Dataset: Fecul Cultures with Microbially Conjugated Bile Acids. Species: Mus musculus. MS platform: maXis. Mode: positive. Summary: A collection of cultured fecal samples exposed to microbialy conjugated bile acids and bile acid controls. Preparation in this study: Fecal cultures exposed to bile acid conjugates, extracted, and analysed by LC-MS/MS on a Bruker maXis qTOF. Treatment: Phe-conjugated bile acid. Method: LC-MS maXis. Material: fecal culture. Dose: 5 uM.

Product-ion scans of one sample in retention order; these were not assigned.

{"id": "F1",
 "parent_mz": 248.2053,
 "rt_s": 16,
 "masses": [97.0758,114.1000,118.0848,119.0862,131.1254],
 "heights": [4,10,100,7,12]}

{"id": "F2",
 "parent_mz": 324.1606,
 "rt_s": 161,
 "masses": [110.0701,112.0849,129.0986,130.0452,157.1052,183.1457,200.1487,213.0823,213.1223,244.1362,255.1095,271.1438,272.1328,273.1392],
 "heights": [10,10,6,7,5,9,17,25,9,7,6,7,100,9]}

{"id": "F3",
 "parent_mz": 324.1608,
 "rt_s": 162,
 "masses": [110.0669,112.0867,141.1007,183.1241,183.1517,195.0761,200.1499,212.1011,213.0851,229.1499,255.1070,271.1477,272.1331,273.1368],
 "heights": [4,8,8,7,6,5,15,4,11,4,9,6,100,10]}

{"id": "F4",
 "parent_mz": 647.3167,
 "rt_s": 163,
 "masses": [109.0286,189.0938,229.1534,239.1132,244.1390,255.1053,272.1314,328.1537,524.2460,566.3098,583.3177,584.3018,585.3321,647.3187],
 "heights": [8,8,26,8,29,8,25,11,9,12,87,20,9,100]}

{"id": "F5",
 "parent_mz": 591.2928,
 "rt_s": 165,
 "masses": [110.0707,185.0912,223.1534,235.0890,251.1500,314.1296,332.1431,333.1496,361.1999,424.7182,472.2394,474.2479,518.2607,591.2924],
 "heights": [6,25,18,11,22,5,100,12,6,4,4,4,4,33]}

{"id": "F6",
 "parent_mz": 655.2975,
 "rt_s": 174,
 "masses": [102.0541,148.0616,173.0942,175.0883,203.0820,219.0938,229.1535,230.1550,244.1288,357.1757,376.1917,440.2484,447.1521,485.2399],
 "heights": [6,5,5,10,16,10,100,17,12,9,6,5,5,6]}

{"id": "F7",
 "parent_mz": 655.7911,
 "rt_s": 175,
 "masses": [127.0851,129.1015,148.0604,175.0854,203.0800,220.1001,229.1525,230.1505,244.1254,245.1297,357.1759,409.2708,447.1567,485.2321],
 "heights": [9,7,10,14,12,7,100,12,19,10,8,8,13,12]}

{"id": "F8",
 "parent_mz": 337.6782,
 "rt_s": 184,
 "masses": [110.0700,129.1003,130.0481,136.0736,143.1172,147.0757,147.1102,171.1122,227.0973,233.1264,244.1276,244.1602,245.1322,261.1190],
 "heights": [36,15,24,19,54,49,17,12,27,56,100,19,18,11]}

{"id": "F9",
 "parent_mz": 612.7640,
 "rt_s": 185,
 "masses": [101.0690,104.0540,129.0997,217.0780,217.1176,244.0927,245.0735,260.1104,260.1227,272.1652,273.1571,406.2154,442.2283,443.2387],
 "heights": [11,9,12,10,17,18,11,9,10,10,8,9,100,17]}

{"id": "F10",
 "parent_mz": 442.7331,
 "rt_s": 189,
 "masses": [110.0699,129.1008,136.0747,223.1582,226.0846,227.0657,244.1243,251.1515,263.1382,264.1399,266.1353,337.1521,354.1748,440.2514],
 "heights": [29,30,6,7,9,10,7,6,100,11,7,8,11,7]}

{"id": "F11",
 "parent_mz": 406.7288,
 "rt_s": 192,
 "masses": [129.1008,141.0663,158.0897,183.1494,186.0877,199.1042,211.1405,215.1440,217.1159,226.1235,267.1442,285.1544,294.1819,312.1941],
 "heights": [29,18,28,36,62,30,41,18,100,21,15,23,22,28]}

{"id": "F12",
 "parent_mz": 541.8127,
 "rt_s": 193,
 "masses": [86.0933,129.1000,147.0754,216.0989,216.1302,217.1131,227.1069,244.1282,245.1327,263.1386,301.0734,440.2551,512.2858,530.2839],
 "heights": [5,3,14,5,3,3,3,100,11,4,3,4,3,6]}

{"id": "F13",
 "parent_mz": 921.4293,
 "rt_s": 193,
 "masses": [129.1012,331.1572,332.1618,350.1237,411.1798,428.2155,463.2105,480.2598,494.2226,563.2733,574.2465,591.2734,592.2803,921.4305],
 "heights": [6,100,22,7,11,21,5,5,9,7,9,31,10,38]}

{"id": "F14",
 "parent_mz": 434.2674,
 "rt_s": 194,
 "masses": [110.0701,120.0790,147.0739,183.1479,187.1047,197.1349,219.1451,227.1039,244.1275,247.1379,263.1404,353.2187,369.2455,428.2779],
 "heights": [26,20,28,13,15,11,18,13,100,29,15,11,18,11]}

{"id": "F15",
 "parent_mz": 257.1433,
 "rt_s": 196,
 "masses": [82.0522,83.0589,86.0937,110.0697,111.0757,120.0799,166.0588,178.1357,188.1429,189.0484,189.1375,205.1110,235.1179,251.1487],
 "heights": [4,5,14,100,4,21,6,13,7,4,4,5,25,9]}

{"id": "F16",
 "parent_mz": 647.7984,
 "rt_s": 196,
 "masses": [147.0747,229.1521,230.1580,244.0883,244.1268,256.0895,274.1035,360.1935,361.2011,409.2847,440.2460,462.2270,604.2005,647.7978],
 "heights": [2,100,14,2,15,4,4,5,3,3,5,2,2,3]}

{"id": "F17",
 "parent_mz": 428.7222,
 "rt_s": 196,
 "masses": [116.0680,120.0790,136.0746,148.0578,157.0961,169.0939,186.1229,187.1081,199.0742,214.1140,215.1378,283.1386,284.1223,397.2011],
 "heights": [38,55,62,19,14,18,45,15,14,18,26,28,100,16]}

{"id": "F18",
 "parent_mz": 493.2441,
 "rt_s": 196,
 "masses": [86.0936,102.0539,136.0695,189.0851,201.1226,213.1176,215.1379,219.1313,227.0983,229.1190,263.1376,264.1390,324.1523,325.1544],
 "heights": [9,7,8,13,12,9,13,13,16,8,100,16,26,7]}

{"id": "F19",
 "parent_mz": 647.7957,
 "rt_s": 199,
 "masses": [145.0597,229.1531,230.1566,231.1640,244.1282,256.0889,310.2125,360.1954,409.2809,440.2498,472.2324,647.7936],
 "heights": [2,100,14,2,20,5,3,4,4,7,2,2]}

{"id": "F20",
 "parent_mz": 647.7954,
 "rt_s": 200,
 "masses": [143.1160,197.1286,199.0751,229.1534,230.1551,244.1268,256.0915,310.2124,360.1931,387.2161,409.2753,440.2467,566.7664,647.7889],
 "heights": [3,3,3,100,11,53,6,6,4,3,7,26,3,3]}

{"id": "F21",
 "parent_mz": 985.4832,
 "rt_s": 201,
 "masses": [189.0862,324.1535,437.2365,522.2162,523.2221,540.2244,653.3134,654.3064,769.4070,770.4126,771.4103,869.4044,949.4489,985.4838],
 "heights": [7,10,9,11,8,6,32,7,70,35,7,6,6,100]}

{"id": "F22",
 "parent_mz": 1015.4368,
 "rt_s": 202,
 "masses": [314.1460,437.2017,438.2071,451.1738,491.1795,508.2288,551.2324,561.2215,562.2138,579.2444,580.2435,652.3857,910.3994,1015.4425],
 "heights": [11,100,8,8,9,12,15,11,19,37,8,8,10,34]}

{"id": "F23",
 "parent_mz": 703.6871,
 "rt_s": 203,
 "masses": [102.0541,203.1376,213.1194,231.0931,241.0775,243.1104,243.1353,244.1345,258.1164,332.1780,369.1711,428.2194,437.2278,636.3083],
 "heights": [27,100,10,13,12,11,17,11,13,8,8,10,10,9]}

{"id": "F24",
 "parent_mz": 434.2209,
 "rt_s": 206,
 "masses": [86.0956,110.0695,120.0790,129.1001,197.1683,207.1494,217.1278,223.1560,226.1169,227.0640,234.1203,251.1451,263.1369,264.1420],
 "heights": [7,49,17,49,8,8,7,7,10,11,7,10,100,22]}

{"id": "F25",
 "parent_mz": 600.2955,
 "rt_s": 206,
 "masses": [102.0533,132.0759,173.0895,226.0794,243.1075,243.1294,244.1259,245.1263,356.2141,372.1730,390.1767,420.2169,519.2864,567.2864],
 "heights": [14,16,12,32,61,41,100,16,11,11,18,11,13,13]}

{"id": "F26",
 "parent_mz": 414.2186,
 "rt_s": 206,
 "masses": [86.0942,116.0710,120.0792,121.0851,129.1030,136.0766,155.0911,181.0585,201.1192,217.0793,226.1178,244.1258,267.1481,331.1632],
 "heights": [10,14,100,7,23,8,8,7,6,12,15,10,9,12]}

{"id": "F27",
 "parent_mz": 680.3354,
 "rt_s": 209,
 "masses": [189.1225,201.1181,229.1556,230.1113,242.1440,243.1333,244.1268,290.1118,318.1694,329.1805,345.1376,356.2158,455.2819,586.2732],
 "heights": [32,12,9,100,6,25,6,9,11,11,10,39,21,8]}

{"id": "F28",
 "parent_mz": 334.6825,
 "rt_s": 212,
 "masses": [125.0681,141.1011,156.1024,157.1036,167.0790,184.1064,195.0720,201.1234,202.1290,212.1010,213.0978,229.1535,239.1439,309.1442],
 "heights": [10,18,16,8,29,20,20,100,13,35,8,33,13,13]}

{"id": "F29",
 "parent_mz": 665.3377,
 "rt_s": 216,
 "masses": [184.1058,195.0775,195.1149,203.1367,212.1021,229.1172,229.1536,243.1364,263.1382,326.1671,427.2533,440.2497,441.2500,651.3315],
 "heights": [4,5,4,8,48,6,56,4,8,8,4,100,15,9]}

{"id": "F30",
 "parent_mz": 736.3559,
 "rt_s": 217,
 "masses": [203.1001,230.1121,231.0939,244.1278,263.1372,264.1424,400.2002,401.2009,475.1624,476.1763,560.2498,642.3755,733.3937,736.3530],
 "heights": [12,8,12,5,100,15,9,7,11,5,6,5,8,94]}

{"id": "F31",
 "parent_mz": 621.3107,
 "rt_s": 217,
 "masses": [130.0489,186.1223,217.0857,242.1446,244.1294,245.0759,251.1489,263.1389,264.1396,357.1777,358.1581,400.1945,415.2304,621.3130],
 "heights": [5,9,14,7,5,33,5,100,17,5,10,14,5,14]}

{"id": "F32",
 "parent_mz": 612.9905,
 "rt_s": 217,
 "masses": [120.0793,183.1463,185.1628,187.1439,199.1073,213.1586,215.1391,217.1175,218.1207,226.1153,312.1896,318.1661,341.1469,342.2064],
 "heights": [13,10,26,8,16,15,9,100,16,10,8,11,8,11]}

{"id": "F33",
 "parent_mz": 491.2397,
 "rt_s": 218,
 "masses": [102.0525,110.0707,140.0691,168.0646,185.0902,203.1012,217.0806,227.0637,231.0972,245.0758,263.1372,264.1399,382.1857,400.1950],
 "heights": [9,16,17,10,14,72,23,11,18,33,100,18,9,9]}

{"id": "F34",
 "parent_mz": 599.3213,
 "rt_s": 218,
 "masses": [173.0959,185.1632,186.1668,189.0855,201.1208,213.1602,214.1623,216.0976,219.1322,228.1350,234.1109,324.1543,342.2000,551.2844],
 "heights": [10,100,10,12,14,66,9,23,38,9,9,21,24,14]}

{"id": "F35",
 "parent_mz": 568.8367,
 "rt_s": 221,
 "masses": [136.0760,147.0747,197.1290,200.1386,203.1024,213.0989,213.1279,217.1177,230.1110,231.1118,244.1266,246.1304,263.1399,426.2352],
 "heights": [6,6,10,6,5,7,5,6,100,12,6,6,5,6]}

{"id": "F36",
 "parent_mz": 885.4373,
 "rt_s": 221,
 "masses": [147.0772,221.0912,277.1546,288.1942,334.1726,389.2024,463.2211,469.2417,497.2354,582.3325,610.3211,739.3713,883.5016,885.4398],
 "heights": [16,15,19,11,30,25,16,18,20,19,21,10,10,100]}

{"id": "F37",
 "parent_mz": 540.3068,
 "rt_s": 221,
 "masses": [136.0754,183.1139,197.1258,200.1385,201.1394,215.1381,216.1351,217.1160,228.1349,263.1410,308.1965,316.1878,359.2007,391.2253],
 "heights": [8,15,7,53,10,100,7,8,17,9,6,7,7,12]}

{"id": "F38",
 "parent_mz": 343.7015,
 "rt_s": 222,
 "masses": [112.0857,127.0875,155.0785,157.1076,169.1076,186.1326,197.1009,214.1294,215.1280,217.1327,229.1539,230.1542,294.1546,311.1852],
 "heights": [25,11,21,11,52,26,40,100,17,16,45,9,9,17]}

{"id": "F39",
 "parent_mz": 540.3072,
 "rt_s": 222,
 "masses": [141.1002,155.1188,183.1090,200.1389,201.1428,215.1360,216.1407,228.1356,230.1111,308.1921,316.1861,325.1906,427.2568,537.2988],
 "heights": [7,7,5,84,7,100,21,10,9,9,9,9,5,9]}

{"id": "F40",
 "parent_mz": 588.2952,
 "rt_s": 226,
 "masses": [86.0933,136.0740,169.1345,209.0907,229.1577,241.1395,261.1210,263.1377,264.1400,266.1597,279.1384,311.1415,326.1665,378.2019],
 "heights": [10,14,12,13,8,7,11,100,15,13,13,8,6,13]}

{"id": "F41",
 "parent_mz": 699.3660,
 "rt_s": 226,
 "masses": [132.1013,155.0791,201.1227,243.1308,244.1274,256.1283,261.1474,284.1238,397.2083,415.2156,416.2188,417.2222,514.2855,699.3561],
 "heights": [6,7,3,7,9,5,3,33,8,100,30,4,6,3]}

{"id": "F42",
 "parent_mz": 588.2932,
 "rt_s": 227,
 "masses": [120.0816,136.0768,169.1306,181.0974,197.1283,209.0910,215.1380,248.1502,263.1373,264.1405,266.1593,279.1379,326.1700,378.2006],
 "heights": [5,9,11,6,14,10,12,7,100,23,5,7,8,9]}

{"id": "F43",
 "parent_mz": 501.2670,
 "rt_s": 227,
 "masses": [101.0702,120.0821,136.0750,155.0799,157.0787,183.1485,197.1267,215.1367,258.1046,272.1588,292.1320,339.2278,355.1634,421.1649],
 "heights": [12,9,12,42,11,11,30,100,12,34,12,10,9,11]}

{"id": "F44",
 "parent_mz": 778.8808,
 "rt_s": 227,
 "masses": [110.0705,183.1476,189.1259,217.1207,229.1532,230.1072,233.1472,244.0921,244.1279,245.1254,272.1540,357.1783,391.2018,519.2894],
 "heights": [7,6,7,8,6,8,7,18,100,11,6,10,7,6]}

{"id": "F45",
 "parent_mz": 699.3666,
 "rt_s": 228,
 "masses": [155.0793,243.1331,256.1277,261.1422,284.1233,285.1272,397.2049,415.2164,416.2195,417.2215,514.2833,657.3129,699.3635],
 "heights": [2,5,4,3,29,3,4,100,24,3,4,2,3]}

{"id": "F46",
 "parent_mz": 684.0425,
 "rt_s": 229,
 "masses": [185.1634,187.1196,189.0885,199.1033,213.1535,217.1162,218.1178,244.1311,256.1274,263.1448,300.1548,318.1649,327.2010,341.1925],
 "heights": [17,4,5,3,11,100,18,6,4,5,4,6,5,4]}

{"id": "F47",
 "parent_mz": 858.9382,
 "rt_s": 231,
 "masses": [129.0981,148.0596,259.0910,277.1005,292.1617,348.1378,391.2357,550.1901,647.2508,648.2554,649.2520,746.3486,747.3159,858.9393],
 "heights": [8,11,9,19,8,7,13,10,100,29,9,10,7,70]}

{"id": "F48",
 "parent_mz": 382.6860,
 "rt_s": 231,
 "masses": [105.0742,144.0772,146.0601,155.0782,159.0876,181.0923,183.1488,185.0910,188.0693,189.0726,205.0941,227.0999,228.1078,332.1248],
 "heights": [6,8,11,6,8,6,21,9,100,10,14,11,7,9]}

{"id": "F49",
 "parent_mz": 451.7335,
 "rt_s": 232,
 "masses": [120.0792,121.0834,167.0807,184.1063,212.1020,217.0934,217.1227,229.1536,235.1033,309.1459,332.1200,350.1309,435.2190,447.1815],
 "heights": [100,15,17,17,48,16,13,84,16,18,26,41,21,15]}

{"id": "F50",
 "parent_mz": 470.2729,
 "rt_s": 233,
 "masses": [120.0800,127.0846,129.1030,155.0804,183.1110,183.1512,197.1020,201.1220,229.1522,230.1556,382.2552,393.2187,410.2508,467.2682],
 "heights": [5,5,4,12,5,5,5,6,100,13,5,5,8,7]}

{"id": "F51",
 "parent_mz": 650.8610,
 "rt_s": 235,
 "masses": [129.0993,213.0857,229.1515,230.1115,231.0956,232.1001,292.1635,329.1846,330.1686,391.2272,468.2457,581.3231,650.8707],
 "heights": [2,2,7,45,100,13,4,2,4,4,2,3,3]}

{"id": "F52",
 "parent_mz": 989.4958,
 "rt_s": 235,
 "masses": [207.1107,212.1008,229.1523,343.1944,419.1649,437.1644,440.2496,441.2514,532.2394,550.2468,551.2657,761.3385,972.5004,989.4856],
 "heights": [3,11,14,4,4,4,100,20,3,9,5,4,3,15]}

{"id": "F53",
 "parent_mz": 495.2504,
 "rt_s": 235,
 "masses": [120.0789,132.0957,183.1470,184.1064,188.0671,207.1097,208.1137,212.1011,229.1518,230.1577,235.1071,309.1457,440.2510,447.1483],
 "heights": [27,8,19,9,8,85,15,21,100,11,35,10,13,8]}

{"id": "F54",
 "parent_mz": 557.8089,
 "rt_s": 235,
 "masses": [127.0847,136.0745,155.0807,169.1328,215.1365,216.1453,243.1335,244.1295,258.1039,272.1585,284.1189,405.2161,415.2140,421.1757],
 "heights": [10,16,17,13,100,13,39,16,18,35,10,21,23,16]}

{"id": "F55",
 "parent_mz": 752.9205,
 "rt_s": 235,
 "masses": [101.0696,215.1359,231.0942,244.1317,316.1851,461.2331,467.1648,475.1623,489.2404,635.3497,636.3348,653.3575,654.3527,751.3610],
 "heights": [10,100,12,13,16,10,10,10,31,13,9,43,11,47]}

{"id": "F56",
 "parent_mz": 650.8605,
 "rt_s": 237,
 "masses": [129.1037,136.0743,203.1031,213.0862,229.1298,229.1527,230.1106,231.0957,232.1027,244.1226,263.1394,292.1703,330.1546,582.3036],
 "heights": [5,9,6,4,3,15,17,100,5,4,7,4,6,4]}

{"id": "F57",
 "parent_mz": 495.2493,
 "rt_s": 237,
 "masses": [120.0780,162.0924,167.0819,207.1121,208.1136,212.1010,229.1543,235.1116,244.1261,279.1653,419.1539,437.1666,440.2403,441.2410],
 "heights": [17,9,8,100,11,36,86,17,7,6,8,8,9,8]}

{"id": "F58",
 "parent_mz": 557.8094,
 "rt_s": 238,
 "masses": [127.0869,136.0755,155.0805,169.1341,197.1270,215.1372,216.1377,249.1574,258.1073,272.1593,292.1284,310.2067,405.2128,534.2521],
 "heights": [9,18,25,14,12,100,10,21,14,50,10,15,11,17]}

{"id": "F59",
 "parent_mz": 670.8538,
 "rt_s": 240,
 "masses": [136.0731,173.1297,201.1227,202.1227,227.0981,300.1890,301.1954,358.1946,359.1992,435.2577,463.2477,634.3350,635.3354,668.3360],
 "heights": [15,17,66,11,28,100,12,78,31,13,25,27,16,15]}

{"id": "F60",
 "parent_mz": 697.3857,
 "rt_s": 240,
 "masses": [197.1284,223.1084,227.1017,230.1165,258.1065,263.1393,374.1630,437.1987,445.2449,473.2365,474.2525,620.3157,695.3401,697.3826],
 "heights": [11,9,12,11,9,11,23,11,11,38,14,11,100,17]}

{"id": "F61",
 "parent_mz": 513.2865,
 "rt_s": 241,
 "masses": [148.0578,171.1482,199.1442,217.1357,227.1030,245.1114,246.1145,314.1810,342.1774,427.2721,455.2621,456.2578,472.2891,486.2726],
 "heights": [4,23,9,4,6,100,12,3,10,4,15,6,8,6]}

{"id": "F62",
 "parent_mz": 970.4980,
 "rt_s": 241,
 "masses": [244.1257,327.2000,527.2690,582.3381,610.3368,627.2871,644.3002,645.3024,725.3625,758.3354,759.3648,853.4174,854.4087,970.4943],
 "heights": [11,11,10,12,10,9,100,37,16,16,9,13,11,70]}

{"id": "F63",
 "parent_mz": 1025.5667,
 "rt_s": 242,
 "masses": [120.0814,145.0518,230.1160,373.1678,583.3268,653.3868,653.4234,781.4656,782.4596,827.4270,827.5054,828.4344,829.4384,1025.5649],
 "heights": [8,7,10,9,14,15,9,30,16,73,9,39,12,100]}

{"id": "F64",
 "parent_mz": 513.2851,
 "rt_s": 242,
 "masses": [120.0797,171.1470,199.1436,209.0911,217.1323,227.1006,245.1114,246.1134,342.1766,358.2096,427.2637,455.2607,456.2649,472.2873],
 "heights": [5,28,14,4,6,5,100,13,13,4,5,17,5,9]}

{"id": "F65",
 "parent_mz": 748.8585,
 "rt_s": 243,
 "masses": [166.0839,196.0578,213.1231,217.1348,245.1325,259.0720,263.1372,264.1404,277.0858,278.0853,392.1793,521.1990,588.2976,714.3755],
 "heights": [7,12,6,6,3,8,100,23,32,4,5,3,3,5]}

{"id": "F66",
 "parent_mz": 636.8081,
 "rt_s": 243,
 "masses": [159.0756,167.0806,185.0916,187.0720,212.1033,217.1294,229.1535,230.1564,263.1369,309.1465,371.1584,440.2512,441.2519,534.2188],
 "heights": [11,6,7,11,12,4,100,11,3,4,4,25,6,7]}

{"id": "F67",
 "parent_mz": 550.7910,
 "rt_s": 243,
 "masses": [116.0689,132.1022,136.0729,183.1496,217.1275,230.1118,231.1156,235.1136,235.1432,252.1311,263.1375,337.2238,338.2169,365.2164],
 "heights": [7,7,10,9,14,100,21,7,12,9,16,22,12,31]}

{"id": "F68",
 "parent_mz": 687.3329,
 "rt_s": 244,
 "masses": [185.0933,212.1014,213.1194,217.0816,229.1533,230.1564,288.1178,343.1949,440.2450,441.2495,472.1998,534.2142,619.2691,647.2996],
 "heights": [4,15,8,15,100,15,7,6,34,8,5,4,5,4]}

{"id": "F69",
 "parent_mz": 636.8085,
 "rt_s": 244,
 "masses": [159.0753,166.0508,183.1462,185.0929,212.1003,229.1536,230.1561,309.1547,343.1946,371.1565,440.2520,441.2531,500.2110,534.2195],
 "heights": [6,3,4,4,15,100,12,3,5,4,25,6,5,6]}

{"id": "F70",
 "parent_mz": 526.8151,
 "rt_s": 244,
 "masses": [86.0944,143.1159,171.1104,183.1462,187.1067,188.1054,215.1018,229.1531,230.1563,376.2120,425.2110,441.7604,494.2353,526.8147],
 "heights": [5,3,7,4,23,3,5,100,15,3,3,5,4,6]}

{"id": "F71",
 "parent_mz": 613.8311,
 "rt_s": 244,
 "masses": [136.0751,156.0755,173.1273,201.1197,202.1250,235.1398,245.1305,255.1642,264.1389,300.1907,301.1913,365.2165,520.2856,521.2906],
 "heights": [21,15,39,83,14,20,16,15,13,100,30,17,79,15]}

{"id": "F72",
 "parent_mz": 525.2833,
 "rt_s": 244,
 "masses": [143.1161,171.1139,183.1506,187.1066,188.1123,215.1045,229.1541,230.1575,231.1584,376.2226,441.7589,442.2661,494.2359,523.3325],
 "heights": [4,3,3,17,3,2,100,10,2,3,3,3,2,3]}

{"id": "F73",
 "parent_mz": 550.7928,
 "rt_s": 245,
 "masses": [133.0579,136.0735,183.1481,213.0830,217.1303,229.1570,230.1117,231.1151,235.1425,263.1301,337.2172,360.1855,365.2116,399.2086],
 "heights": [11,18,7,8,10,12,100,14,35,13,22,9,19,8]}

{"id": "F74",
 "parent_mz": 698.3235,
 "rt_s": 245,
 "masses": [155.0820,186.1149,212.0992,217.0820,229.1522,230.1547,263.1373,288.1184,309.1721,312.1231,332.1604,440.2495,441.2549,698.3265],
 "heights": [10,8,9,31,100,15,10,27,8,9,8,55,19,11]}

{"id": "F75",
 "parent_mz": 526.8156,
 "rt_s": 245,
 "masses": [86.0953,143.1161,171.1124,183.1475,187.1078,229.1537,230.1559,441.7635,442.2662,523.3436,526.8181],
 "heights": [4,3,5,3,7,100,16,6,3,2,5]}

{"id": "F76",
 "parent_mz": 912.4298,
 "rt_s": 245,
 "masses": [212.1007,229.1540,230.1590,422.2407,440.2485,441.2506,450.1902,551.2515,666.2505,719.2909,737.3019,738.3229,883.3967,912.4281],
 "heights": [14,100,15,7,86,33,9,11,10,9,52,31,7,14]}

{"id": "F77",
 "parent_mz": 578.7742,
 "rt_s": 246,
 "masses": [102.0556,136.0748,185.1684,229.1549,233.1305,245.1305,263.1351,276.1384,279.1333,280.1364,281.1380,357.1516,504.2163,505.2044],
 "heights": [4,9,5,14,6,4,7,6,100,22,4,8,14,4]}

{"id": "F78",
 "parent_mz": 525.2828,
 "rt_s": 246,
 "masses": [171.1125,183.1472,187.1057,229.1528,230.1575,441.7617,523.3260],
 "heights": [5,4,6,100,12,4,2]}

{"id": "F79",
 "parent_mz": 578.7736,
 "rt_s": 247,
 "masses": [120.0790,127.0847,136.0746,185.1635,213.1583,214.1594,229.0923,229.1527,230.1561,261.1234,279.1319,280.1342,357.1507,358.1378],
 "heights": [6,5,8,27,18,7,8,43,10,5,100,12,11,6]}

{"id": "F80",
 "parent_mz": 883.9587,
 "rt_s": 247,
 "masses": [136.0737,229.1552,244.1305,245.1366,300.1947,301.1950,440.2530,463.2548,464.2604,560.3184,680.2889,707.3769,708.3712,883.9600],
 "heights": [11,36,100,29,45,12,27,38,11,10,11,14,13,36]}

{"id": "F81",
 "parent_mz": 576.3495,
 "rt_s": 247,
 "masses": [120.0787,136.0719,185.1640,213.1574,229.1527,230.1585,233.1273,234.1314,270.1767,279.1310,280.1346,357.1537,504.2137,539.2478],
 "heights": [6,6,46,25,100,6,7,5,7,62,10,5,5,7]}

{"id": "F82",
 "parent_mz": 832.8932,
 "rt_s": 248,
 "masses": [212.1031,229.1539,230.1556,343.1976,358.1947,423.2189,440.2491,441.2530,442.2500,553.3372,562.2108,579.2402,580.2403,755.3870],
 "heights": [18,100,15,4,6,4,98,26,4,4,5,15,5,5]}

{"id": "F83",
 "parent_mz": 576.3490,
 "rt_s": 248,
 "masses": [86.0935,116.0677,185.1631,186.1676,213.1586,214.1617,229.1540,230.1566,233.1279,270.1760,279.1326,358.1335,470.2748,576.3423],
 "heights": [5,4,64,19,32,7,100,16,5,4,23,8,7,4]}

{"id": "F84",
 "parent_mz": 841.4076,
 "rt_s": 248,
 "masses": [187.1044,212.1027,229.1522,230.1553,244.1264,292.1262,343.1931,344.1995,440.2454,441.2518,562.2111,579.2342,580.2487,620.3478],
 "heights": [5,13,94,11,8,6,10,6,100,14,9,13,9,5]}

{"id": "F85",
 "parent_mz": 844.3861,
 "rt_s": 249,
 "masses": [212.1010,229.1532,230.1568,292.1277,393.1863,440.2480,441.2530,462.2347,579.2403,580.2477,584.1988,737.3878,755.3945,844.3818],
 "heights": [14,100,12,11,7,71,35,6,22,8,7,7,9,19]}

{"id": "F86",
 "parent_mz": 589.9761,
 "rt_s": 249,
 "masses": [130.0483,173.1262,201.1221,217.1306,227.1062,229.1530,235.1410,244.1270,245.1294,263.1354,264.1383,286.1390,300.1910,463.2515],
 "heights": [14,39,100,23,20,13,21,79,31,50,14,27,51,22]}

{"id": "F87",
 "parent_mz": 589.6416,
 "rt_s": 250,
 "masses": [130.0507,136.0770,143.1140,173.1259,201.1238,217.1332,229.1548,244.1299,245.1308,258.1450,263.1369,279.1309,286.1367,300.1913],
 "heights": [12,18,11,60,97,27,18,100,29,15,26,10,22,33]}

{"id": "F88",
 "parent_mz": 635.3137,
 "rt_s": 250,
 "masses": [136.0788,166.0550,169.1322,187.1116,213.1585,229.1549,233.1252,263.1317,279.1324,280.1342,281.1340,307.1508,488.2524,539.2520],
 "heights": [6,7,5,5,5,18,7,7,100,28,6,5,5,5]}

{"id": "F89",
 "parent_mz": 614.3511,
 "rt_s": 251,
 "masses": [120.0809,136.0715,155.0796,169.1338,197.1295,199.1793,215.1375,216.1429,227.1758,272.1590,273.1637,292.1259,385.2421,581.3602],
 "heights": [7,9,25,10,9,10,100,12,10,64,8,7,17,16]}

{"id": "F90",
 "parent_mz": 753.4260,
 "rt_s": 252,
 "masses": [169.1288,197.1280,229.1525,230.1141,240.0926,258.1063,259.1115,437.1966,454.2211,550.2808,567.3142,624.8736,625.3767,753.4255],
 "heights": [11,18,100,18,10,52,10,33,13,19,17,12,16,58]}

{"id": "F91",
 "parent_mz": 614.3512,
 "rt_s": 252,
 "masses": [136.0710,155.0808,169.1325,215.1375,216.1378,227.1750,230.1124,258.1097,272.1587,292.1273,310.2094,385.2422,421.1708,581.3566],
 "heights": [7,14,9,100,8,6,10,6,39,14,7,6,9,6]}
